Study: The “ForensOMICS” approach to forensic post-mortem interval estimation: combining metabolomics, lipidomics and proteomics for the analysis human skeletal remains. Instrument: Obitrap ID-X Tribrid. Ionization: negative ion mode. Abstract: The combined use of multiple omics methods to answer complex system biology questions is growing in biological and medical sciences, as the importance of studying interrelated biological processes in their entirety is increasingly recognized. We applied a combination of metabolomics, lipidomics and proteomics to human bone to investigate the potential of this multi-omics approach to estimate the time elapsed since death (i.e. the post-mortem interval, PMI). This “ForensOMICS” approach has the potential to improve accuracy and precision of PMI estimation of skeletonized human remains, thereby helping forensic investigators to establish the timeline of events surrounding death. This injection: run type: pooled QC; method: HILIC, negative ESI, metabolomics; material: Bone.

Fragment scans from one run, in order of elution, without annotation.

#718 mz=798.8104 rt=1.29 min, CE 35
strong (>30%): 122.0306 160.8385 226.0023 254.9148 321.2177 322.9026 336.7444 376.9034 390.8911 424.3572 458.8749 712.7754 769.0333 797.0130

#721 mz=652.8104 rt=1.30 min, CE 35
strong (>30%): 82.0785 118.9956 129.8638 135.0595 244.8869 312.8148 345.9963

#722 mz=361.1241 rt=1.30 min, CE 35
strong (>30%): 61.9878 173.4037
medium (5-30%): 69.1983 84.4560 93.4177 93.6650 113.8065 115.6295 289.2254 344.0384

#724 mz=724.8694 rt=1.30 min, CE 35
strong (>30%): 112.9857 124.1265 248.9006 296.1573 316.8899 329.0806 356.1219 384.6703 384.8769 457.8755

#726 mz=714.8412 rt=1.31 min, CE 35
strong (>30%): 98.0556 165.9793 170.1652 393.9232 606.8716

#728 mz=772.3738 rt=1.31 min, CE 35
strong (>30%): 158.9747 431.0699 457.4059 462.2838 541.7302 594.3793 726.4770
medium (5-30%): 100.9329 244.7987 282.7288 303.1649 315.7347 452.3220 544.0074

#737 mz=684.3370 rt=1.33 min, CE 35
strong (>30%): 82.9804 103.0944 112.9847 219.9273 506.3206 598.9409 631.8870 632.2027
medium (5-30%): 121.0094 189.1620

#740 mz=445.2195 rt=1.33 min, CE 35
strong (>30%): 112.9849
medium (5-30%): 68.9952 104.9533 254.2885
weak (<5%): 79.0192 103.0039 136.9948 331.3113 351.8247

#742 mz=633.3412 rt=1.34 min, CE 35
strong (>30%): 98.0360 264.7305 265.8050 441.7745 516.8202 573.6359 617.6738

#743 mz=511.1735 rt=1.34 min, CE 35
strong (>30%): 102.9562 112.9849 238.9302 315.0607 333.0715 465.1695
medium (5-30%): 115.9292 306.9178

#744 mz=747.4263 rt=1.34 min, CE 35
strong (>30%): 92.9231 105.8692 118.9286 144.8902 146.1642 191.8357 244.9285 249.9748 253.7395 262.7733 306.2289 398.0703 572.6395 572.7099

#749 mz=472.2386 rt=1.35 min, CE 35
strong (>30%): 67.9734 158.9090 261.2955 362.1051

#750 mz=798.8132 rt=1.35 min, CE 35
strong (>30%): 112.9850 170.1436 254.9151 366.1044 526.8626 548.3253
medium (5-30%): 99.0982

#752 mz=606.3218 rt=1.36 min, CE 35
strong (>30%): 111.1114 113.8611 123.9550 129.9747 165.0929 245.7950

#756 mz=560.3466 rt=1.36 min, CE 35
strong (>30%): 84.8830 112.9849 122.0286 208.0498 259.0603

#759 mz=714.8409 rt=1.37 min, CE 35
strong (>30%): 173.4034
medium (5-30%): 104.5959 108.1902 121.9982 173.4128 188.3970 204.6743

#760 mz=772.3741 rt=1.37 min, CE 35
strong (>30%): 100.9329 158.9746 224.9600 329.0068 367.7476 387.9905 462.2831 594.3816 630.0417 630.5396 726.4767
medium (5-30%): 159.9407 165.8571 211.9817

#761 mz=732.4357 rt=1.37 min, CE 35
strong (>30%): 243.8225 418.3528 507.0456 554.3346 563.0712 686.4307
medium (5-30%): 92.9827 106.9556 108.0634 131.0606 138.9815

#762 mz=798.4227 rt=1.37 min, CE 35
strong (>30%): 112.9849 141.0439 259.9446 478.3073

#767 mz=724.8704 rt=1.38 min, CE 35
strong (>30%): 112.9855 122.0355 228.1185 239.8316 248.8997 309.2871 316.9458 384.8752

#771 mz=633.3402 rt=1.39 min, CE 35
strong (>30%): 87.0265 122.0150 131.9650 188.0694 322.8915 347.9015 455.5575

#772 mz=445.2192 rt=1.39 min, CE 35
strong (>30%): 112.9849
medium (5-30%): 68.9952 104.9535

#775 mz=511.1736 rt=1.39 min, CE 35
strong (>30%): 102.9562 122.0118 238.9303 306.9182 315.0625 333.0715 465.1686
medium (5-30%): 122.0071 156.0595 265.1014 314.2134 320.6873

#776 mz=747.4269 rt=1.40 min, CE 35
strong (>30%): 85.9801 121.9534 168.2060 170.9410 250.7816 357.9436 512.3832 599.7725

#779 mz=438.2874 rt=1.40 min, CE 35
strong (>30%): 68.9891 86.8672 175.8442 238.1046 247.9944 303.2330 341.0829

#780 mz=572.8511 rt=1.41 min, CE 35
strong (>30%): 124.1501 164.9264 192.2039 245.1781 246.9614 263.8638 275.0162 313.2737 451.5110 493.9478 526.3370 542.3359 542.9880

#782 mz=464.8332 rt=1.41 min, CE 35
strong (>30%): 260.8722 328.8595 396.8470
medium (5-30%): 102.9273 109.1036 141.9978 179.9098 193.1176 312.6882 378.9919 427.4623

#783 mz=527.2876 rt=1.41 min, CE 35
strong (>30%): 186.9284 254.9155 322.9030 391.2322 481.2822
medium (5-30%): 77.9260 149.0607 250.2654 390.8900 397.9656 447.6729

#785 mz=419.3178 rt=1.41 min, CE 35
strong (>30%): 89.0239
medium (5-30%): 122.0258 128.9895 357.2824 367.0596

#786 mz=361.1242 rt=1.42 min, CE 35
strong (>30%): 61.9878
medium (5-30%): 76.9360 121.9813 198.7943
